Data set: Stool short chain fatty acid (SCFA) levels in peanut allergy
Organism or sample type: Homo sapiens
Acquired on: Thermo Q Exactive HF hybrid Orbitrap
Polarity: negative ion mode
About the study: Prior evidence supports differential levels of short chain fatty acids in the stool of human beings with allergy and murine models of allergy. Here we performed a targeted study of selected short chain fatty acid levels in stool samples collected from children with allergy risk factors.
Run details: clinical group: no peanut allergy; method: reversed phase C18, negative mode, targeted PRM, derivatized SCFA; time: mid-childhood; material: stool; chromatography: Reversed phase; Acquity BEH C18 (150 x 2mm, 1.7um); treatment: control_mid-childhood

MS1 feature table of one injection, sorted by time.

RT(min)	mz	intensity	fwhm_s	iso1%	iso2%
10.36	163.8965	1.8e4	10	-	-
10.36	194.9880	1.4e4	9	-	-
10.36	338.1916	1.4e4	3	-	-
10.36	188.9325	1.3e4	6	-	-
10.36	240.1259	1.0e4	1	-	-
10.36	215.8682	1.8e4	9	-	-
10.36	160.8412	1.7e4	9	-	-
10.36	240.9287	1.1e4	3	-	-
10.37	242.1159	1.3e4	3	-	-
10.37	294.8702	1.2e4	4	-	-
10.38	180.9574	2.3e4	39	-	-
10.38	284.0903	2.0e4	9	-	-
10.38	174.0299	1.9e4	7	-	-
10.38	319.1162	1.9e4	4	-	-
10.38	340.1165	1.7e4	4	-	-
10.38	206.0759	1.7e4	10	-	-
10.38	174.0859	1.7e4	2	-	-
10.38	162.0188	1.4e4	6	-	-
10.38	228.9633	1.2e4	4	-	-
10.38	189.0605	1.4e4	2	-	-
10.39	161.0348	2.4e4	12	-	-
10.39	241.0498	1.4e4	2	-	-
10.40	313.1058	1.9e4	8	-	-
10.40	336.1218	1.9e4	3	-	-
10.40	262.0848	1.9e4	10	-	-
10.40	174.0495	1.7e4	5	-	-
10.40	292.1319	1.5e4	3	-	-
10.40	347.1377	1.5e4	7	-	-
10.40	187.9412	1.4e4	3	-	-
10.40	158.0562	1.3e4	3	-	-
10.40	185.0572	1.9e4	3	-	-
10.40	232.9349	1.6e4	8	-	-
10.40	312.1723	1.3e4	5	-	-
10.41	305.0822	3.8e4	4	-	-
10.41	300.9023	1.6e4	10	-	-
10.42	268.0843	1.9e4	5	-	-
10.42	295.1313	1.7e4	5	-	-
10.42	309.1108	1.6e4	4	-	-
10.42	179.0455	1.5e4	7	-	-
10.42	320.1267	2.0e4	5	-	-
10.42	286.0949	1.9e4	11	-	-
10.42	330.1322	1.8e4	6	-	-
10.42	296.0903	1.8e4	3	-	-
10.42	167.0647	1.7e4	4	-	-
10.42	266.1049	1.7e4	4	-	-
10.42	290.1261	1.6e4	2	-	-
10.42	311.1264	1.5e4	6	-	-
10.42	185.0655	1.5e4	3	-	-
10.42	251.0687	1.4e4	2	-	-
10.42	234.9116	1.4e4	2	-	-
10.42	241.0730	1.3e4	2	-	-
10.42	296.9979	4.6e4	8	-	-
10.42	169.8328	2.8e4	4	-	-
10.42	323.1153	2.0e4	4	-	-
10.42	195.8104	1.8e4	8	-	-
10.42	255.8222	1.7e4	5	-	-
10.42	221.9026	1.7e4	8	-	-
10.42	182.9211	1.5e4	3	-	-
10.42	154.8976	1.3e4	3	-	-
10.42	209.8333	1.3e4	5	-	-
10.42	240.9108	1.3e4	7	-	-
10.43	253.1446	2.5e4	5	-	-
10.43	238.1097	1.6e4	6	-	-
10.43	278.1259	1.5e4	3	-	-
10.43	183.0881	1.5e4	6	-	-
10.43	228.9634	1.4e4	7	-	-
10.43	362.1487	1.4e4	3	-	-
10.43	384.9358	1.4e4	9	-	-
10.43	200.0825	1.4e4	3	-	-
10.43	161.0654	1.3e4	2	-	-
10.43	212.9789	1.7e4	57	-	-
10.43	215.8681	1.4e4	6	-	-
10.44	166.0501	3.5e4	12	-	-
10.44	257.8192	1.6e4	11	-	-
10.44	186.9289	1.4e4	10	-	-
10.46	341.0041	1.5e4	11	-	-
10.46	215.0512	2.2e4	6	-	-
10.46	159.9810	1.6e4	9	-	-
10.46	194.9880	1.1e4	5	-	-
10.46	174.9145	1.1e4	2	-	-
10.47	311.1377	2.2e4	8	-	-
10.47	236.1151	2.0e4	7	-	-
10.47	215.1649	1.8e4	5	-	-
10.47	405.0169	1.7e4	24	-	-
10.48	262.9134	2.8e4	4	-	-
10.48	204.9342	1.5e4	10	-	-
10.48	162.0188	1.3e4	3	-	-
10.48	236.9264	1.2e4	6	-	-
10.48	185.0574	1.6e4	2	-	-
10.48	209.0576	1.2e4	2	-	-
10.49	181.0612	1.5e4	2	-	-
10.49	174.0859	1.5e4	2	-	-
10.49	266.0897	2.0e4	11	-	-
10.49	319.1162	1.8e4	3	-	-
10.49	251.1150	1.8e4	8	-	-
10.49	317.1368	1.4e4	2	-	-
10.49	303.1113	1.4e4	2	-	-
10.50	268.0843	1.9e4	10	-	-
10.50	206.0931	1.6e4	2	-	-
10.50	240.9286	1.2e4	3	-	-
10.50	196.8846	1.1e4	2	-	-
10.50	209.8334	1.1e4	3	-	-
10.50	169.8328	2.0e4	5	-	-
10.50	222.9997	1.5e4	5	-	-
10.50	173.1175	1.4e4	2	-	-
10.50	162.8382	1.2e4	2	-	-
10.50	323.0137	1.1e4	2	-	-
10.51	322.1060	2.1e4	10	-	-
10.51	249.1105	1.9e4	10	-	-
10.51	241.0104	1.5e4	3	-	-
10.51	260.9959	1.4e4	2	-	-
10.51	304.9139	2.7e4	76	-	-
10.51	273.0170	1.7e4	24	-	-
10.51	393.1723	1.6e4	12	-	-
10.52	199.1335	1.9e4	5	-	-
10.52	188.9325	1.4e4	5	-	-
10.52	174.9965	1.1e4	2	-	-
10.53	234.9116	1.5e4	7	-	-
10.53	238.9947	1.6e4	7	-	-
10.53	338.1374	1.8e4	3	-	-
10.54	185.0574	2.0e4	4	-	-
10.54	202.0809	1.8e4	5	-	-
10.54	161.0559	1.6e4	2	-	-
10.54	185.0654	1.6e4	2	-	-
10.54	175.0254	2.9e4	16	-	-
10.54	284.0903	2.6e4	3	-	-
10.54	278.0896	2.5e4	18	-	-
10.54	302.1009	2.2e4	7	-	-
10.54	295.1314	2.1e4	7	-	-
10.54	167.0355	2.0e4	14	-	-
10.54	294.1212	2.0e4	8	-	-
10.54	296.0902	2.0e4	11	-	-
10.54	174.0300	2.0e4	3	-	-
10.54	309.1108	2.0e4	5	-	-
10.54	313.1058	2.0e4	3	-	-
10.54	256.1031	1.9e4	5	-	-
10.54	281.1269	1.9e4	6	-	-
10.54	163.0983	1.8e4	1	-	-
10.54	197.0756	1.7e4	10	-	-
10.54	304.1053	1.7e4	2	-	-
10.54	266.0795	1.7e4	3	-	-
10.54	198.0414	1.7e4	2	-	-
10.54	168.0559	1.5e4	3	-	-
10.55	181.0612	1.9e4	2	-	-
10.56	160.0871	1.7e4	9	-	-
10.56	161.0653	1.5e4	3	-	-
10.56	312.1722	1.4e4	4	-	-
10.56	423.0077	1.8e4	28	-	-
10.57	227.0785	2.2e4	7	-	-
10.57	295.0951	2.2e4	6	-	-
10.57	229.0918	2.0e4	2	-	-
10.57	292.1318	1.9e4	4	-	-
10.57	158.0562	1.8e4	3	-	-
10.57	174.0299	1.8e4	2	-	-
10.57	322.1422	1.8e4	2	-	-
10.57	347.1376	1.8e4	2	-	-
10.57	221.0789	1.7e4	3	-	-
10.57	209.0575	1.7e4	6	-	-
10.57	255.1100	1.7e4	1	-	-
10.57	322.1167	1.7e4	2	-	-
10.57	303.1115	1.6e4	3	-	-
10.57	249.1104	1.6e4	2	-	-
10.57	200.0824	1.6e4	2	-	-
10.57	187.0733	5.3e4	4	-	-
10.57	208.0625	3.7e4	6	-	-
10.57	234.0630	2.2e4	14	-	-
10.57	185.0573	1.9e4	2	-	-
10.57	209.0829	1.7e4	4	-	-
10.57	156.0307	1.7e4	6	-	-
10.57	174.0859	1.6e4	2	-	-
10.57	170.0352	1.4e4	2	-	-
10.57	241.0498	1.9e4	5	-	-
10.57	366.1434	1.7e4	3	-	-
10.57	341.0041	1.5e4	6	-	-
10.57	244.1030	1.5e4	3	-	-
10.58	182.0928	1.3e4	3	-	-
10.58	252.9034	1.3e4	8	-	-
10.59	236.9293	2.8e4	25	-	-
10.59	294.8703	1.5e4	3	-	-
10.59	241.0944	1.8e4	5	-	-
10.59	181.0611	1.6e4	2	-	-
10.59	257.8192	2.1e4	4	-	-
10.59	228.9633	1.4e4	3	-	-
10.59	227.9665	1.3e4	4	-	-
10.60	312.1722	1.6e4	5	-	-
10.60	259.1313	1.4e4	4	-	-
10.60	229.1205	1.4e4	2	-	-
10.60	302.1008	1.3e4	2	-	-
10.61	393.1722	2.1e4	6	-	-
10.61	198.9358	1.2e4	3	-	-
10.61	168.9886	1.2e4	3	-	-
10.61	236.9263	1.1e4	2	-	-
10.62	340.1165	1.7e4	3	-	-
10.62	300.9022	1.6e4	4	-	-
10.62	228.0522	1.2e4	2	-	-
10.62	437.0232	1.2e4	2	-	-
10.62	234.9116	1.6e4	4	-	-
10.62	339.0086	1.2e4	2	-	-
10.63	182.9210	1.6e4	3	-	-
10.63	228.9632	1.3e4	1	-	-
10.63	174.9145	1.1e4	3	-	-
10.63	221.9026	1.5e4	3	-	-
10.63	160.8411	1.3e4	4	-	-
10.63	241.0103	1.3e4	1	-	-
10.63	243.9468	1.0e4	1	-	-
10.64	204.9341	1.4e4	4	-	-
10.64	323.0136	1.3e4	1	-	-
10.64	194.9880	1.1e4	4	-	-
10.64	169.8328	2.7e4	4	-	-
10.64	163.8965	2.1e4	4	-	-
10.64	255.8221	2.0e4	4	-	-
10.64	355.0200	1.4e4	1	-	-
10.65	221.1180	2.1e4	5	-	-
10.65	224.0679	2.1e4	7	-	-
10.66	227.0936	3.7e4	3	-	-
10.66	242.0792	2.3e4	22	-	-
10.66	249.1103	2.0e4	3	-	-
10.66	229.0920	1.8e4	5	-	-
10.66	209.0829	1.8e4	3	-	-
10.66	286.0948	1.7e4	4	-	-
10.66	278.1259	1.6e4	6	-	-
10.66	204.0774	4.2e4	2	-	-
10.66	321.1219	4.0e4	4	-	-
10.66	154.0401	3.2e4	2	-	-
10.66	198.0415	2.8e4	4	-	-
10.66	224.0575	2.8e4	2	-	-
10.66	238.1097	2.8e4	3	-	-
10.66	268.0844	2.5e4	5	-	-
10.66	266.0897	2.5e4	10	-	-
10.66	209.0576	2.4e4	5	-	-
10.66	262.0848	2.4e4	5	-	-
10.66	347.1376	2.4e4	9	-	-
10.66	191.0762	2.3e4	3	-	-
10.66	362.1488	2.2e4	4	-	-
10.66	336.1218	1.9e4	6	-	-
10.66	180.0601	1.9e4	4	-	-
10.66	205.0919	1.7e4	3	-	-
10.66	241.0497	1.7e4	6	-	-
10.66	252.0659	1.6e4	3	-	-
10.66	216.0775	1.6e4	4	-	-
10.66	233.0870	1.6e4	5	-	-
10.66	227.0683	6.3e4	5	-	-
10.66	222.0782	5.8e4	2	-	-
10.66	323.1375	5.4e4	2	-	-
10.66	238.0845	5.2e4	6	-	-
10.66	242.0682	4.8e4	2	-	-
10.66	188.0823	4.7e4	2	-	-
10.66	239.0684	4.6e4	5	-	-
10.66	270.0999	4.3e4	5	-	-
10.66	250.0846	4.3e4	2	-	-
10.66	286.1059	4.2e4	6	-	-
10.66	235.0737	4.0e4	4	-	-
10.66	247.0836	3.9e4	6	-	-
10.66	188.0651	3.8e4	2	-	-
10.66	313.1169	3.2e4	3	-	-
10.66	325.1168	3.0e4	2	-	-
10.66	185.0574	2.8e4	6	-	-
10.66	153.0409	2.7e4	12	-	-
10.66	293.1271	2.6e4	12	-	-
10.66	174.0495	2.6e4	10	-	-
10.66	156.0307	2.5e4	7	-	-
10.66	307.1063	2.5e4	9	-	-
10.66	160.0871	2.5e4	7	-	-
10.66	161.0653	2.5e4	4	-	-
10.66	293.1159	2.5e4	29	-	-
10.66	272.1267	2.5e4	9	-	-
10.66	209.1040	2.4e4	6	-	-
10.66	366.1436	2.4e4	5	-	-
10.66	322.1169	2.4e4	2	-	-
10.66	174.0301	2.4e4	6	-	-
10.66	251.0686	2.4e4	4	-	-
10.66	236.1151	2.4e4	5	-	-
10.66	290.1260	2.3e4	5	-	-
10.66	320.1266	2.3e4	12	-	-
10.66	251.1149	2.3e4	9	-	-
10.66	206.0931	2.2e4	6	-	-
10.66	227.0787	2.2e4	5	-	-
10.66	163.0253	2.2e4	2	-	-
10.66	306.1215	2.2e4	12	-	-
10.66	175.0254	2.2e4	8	-	-
10.66	256.1030	2.2e4	3	-	-
10.66	158.0562	2.1e4	4	-	-
10.66	292.1318	2.1e4	2	-	-
10.66	185.0655	2.1e4	9	-	-
10.66	234.0630	2.1e4	9	-	-
10.66	336.1328	2.1e4	9	-	-
10.66	179.0648	2.1e4	4	-	-
10.66	161.0348	2.0e4	13	-	-
10.66	281.1269	2.0e4	5	-	-
10.66	201.0970	2.0e4	4	-	-
10.66	175.0811	2.0e4	2	-	-
10.66	309.1109	1.9e4	2	-	-
10.66	228.0524	1.9e4	4	-	-
10.66	244.1031	1.9e4	3	-	-
10.66	241.0730	1.8e4	4	-	-
10.66	318.1219	1.8e4	2	-	-
10.66	350.1485	1.8e4	5	-	-
10.66	174.0859	1.7e4	5	-	-
10.66	197.0755	1.6e4	4	-	-
10.66	340.1166	1.6e4	2	-	-
10.67	295.1312	2.0e4	4	-	-
10.67	200.0825	1.8e4	5	-	-
10.68	249.1105	1.8e4	2	-	-
10.69	194.0759	2.1e4	3	-	-
10.69	329.1369	1.7e4	3	-	-
10.69	239.9029	2.0e4	6	-	-
10.70	298.1423	2.9e4	10	-	-
10.70	292.1319	2.2e4	1	-	-
10.70	319.1162	1.9e4	5	-	-
10.70	212.9826	1.8e4	3	-	-
10.70	272.0793	1.5e4	4	-	-
10.71	300.9023	1.8e4	13	-	-
10.71	150.9459	1.5e4	12	-	-
10.71	262.9118	1.4e4	9	-	-
10.71	191.0762	2.5e4	12	-	-
10.71	229.1205	2.1e4	2	-	-
10.71	284.1154	2.0e4	3	-	-
10.71	294.1211	1.9e4	14	-	-
10.71	168.0559	1.8e4	3	-	-
10.71	256.1032	1.7e4	2	-	-
10.71	170.0352	1.6e4	3	-	-
10.71	242.1159	1.5e4	4	-	-
10.71	227.1286	2.7e4	7	-	-
10.71	266.1049	1.8e4	9	-	-
10.71	163.0982	1.6e4	3	-	-
10.71	309.1108	1.4e4	3	-	-
10.71	268.1318	1.2e4	2	-	-
10.72	351.1242	2.1e4	4	-	-
10.72	191.9457	1.8e4	17	-	-
10.72	290.1975	1.7e4	5	-	-
10.72	227.8941	1.7e4	12	-	-
10.72	384.9355	1.4e4	3	-	-
10.72	229.0920	1.9e4	1	-	-
10.72	278.1260	1.8e4	5	-	-
10.72	214.0923	1.5e4	3	-	-
10.72	322.1424	1.5e4	1	-	-
10.73	352.1277	1.8e4	3	-	-
10.73	159.9810	1.4e4	6	-	-
10.73	163.8965	1.9e4	5	-	-
10.74	167.0202	1.4e4	7	-	-
10.75	329.2336	1.7e4	4	-	-
10.75	197.8074	1.6e4	13	-	-
10.75	343.0035	1.4e4	3	-	-
10.75	182.9210	1.2e4	2	-	-
10.76	320.0808	1.8e4	4	-	-
10.76	320.1267	1.8e4	1	-	-
10.76	355.0201	1.5e4	4	-	-
10.76	236.9263	1.1e4	2	-	-
10.76	232.9349	1.4e4	2	-	-
10.76	162.0188	1.3e4	3	-	-
10.76	371.9011	1.3e4	2	-	-
10.76	440.9981	1.1e4	1	-	-
10.77	166.0501	5.9e4	5	-	-
10.77	241.0104	1.4e4	5	-	-
10.77	212.9789	2.0e4	13	-	-
10.78	261.1889	1.9e4	5	-	-
10.78	224.0678	1.5e4	1	-	-
10.78	234.9116	1.4e4	7	-	-
10.78	365.1482	1.3e4	3	-	-
10.78	167.0355	3.2e4	6	-	-
10.78	206.0931	2.1e4	2	-	-
10.78	174.0297	2.0e4	7	-	-
10.78	228.0523	2.0e4	5	-	-
10.78	348.1329	2.0e4	4	-	-
10.78	313.1057	2.0e4	3	-	-
10.78	251.0687	2.0e4	3	-	-
10.78	229.1205	1.8e4	4	-	-
10.78	190.0140	1.8e4	42	-	-
10.78	180.0601	1.8e4	3	-	-
10.78	233.0870	1.7e4	2	-	-
10.78	182.0928	1.5e4	4	-	-
10.78	209.0576	1.5e4	2	-	-
10.79	306.9192	2.2e4	12	-	-
10.79	405.0169	1.4e4	7	-	-
10.80	251.0926	6.1e4	6	-	-
10.80	355.0200	1.4e4	5	-	-
10.81	341.0041	1.5e4	7	-	-
10.81	240.9108	1.3e4	3	-	-
10.81	371.9012	1.3e4	2	-	-
10.82	207.1022	3.0e4	7	-	-
10.82	265.1480	1.9e4	13	-	-
10.82	323.0136	1.5e4	7	-	-
10.82	287.0124	1.0e4	3	-	-
10.83	236.9292	2.2e4	4	-	-
10.83	189.0605	2.1e4	2	-	-
10.83	209.0576	2.0e4	2	-	-
10.83	234.0630	1.9e4	2	-	-
10.83	185.0573	1.9e4	2	-	-
10.83	362.1487	1.8e4	4	-	-
10.83	268.1318	1.8e4	5	-	-
10.83	241.0498	1.5e4	3	-	-
10.83	159.0402	1.4e4	6	-	-
10.84	342.1321	2.2e4	6	-	-
10.84	188.0226	2.0e4	13	-	-
10.84	174.0289	2.0e4	7	-	-
10.84	198.0415	1.9e4	5	-	-
10.84	200.0825	1.9e4	3	-	-
10.84	214.0923	1.9e4	3	-	-
10.84	322.1061	1.9e4	2	-	-
10.84	229.0920	1.8e4	6	-	-
